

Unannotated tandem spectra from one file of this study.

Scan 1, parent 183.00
++++, 50-100% at m/z 91.000 / 133.000.
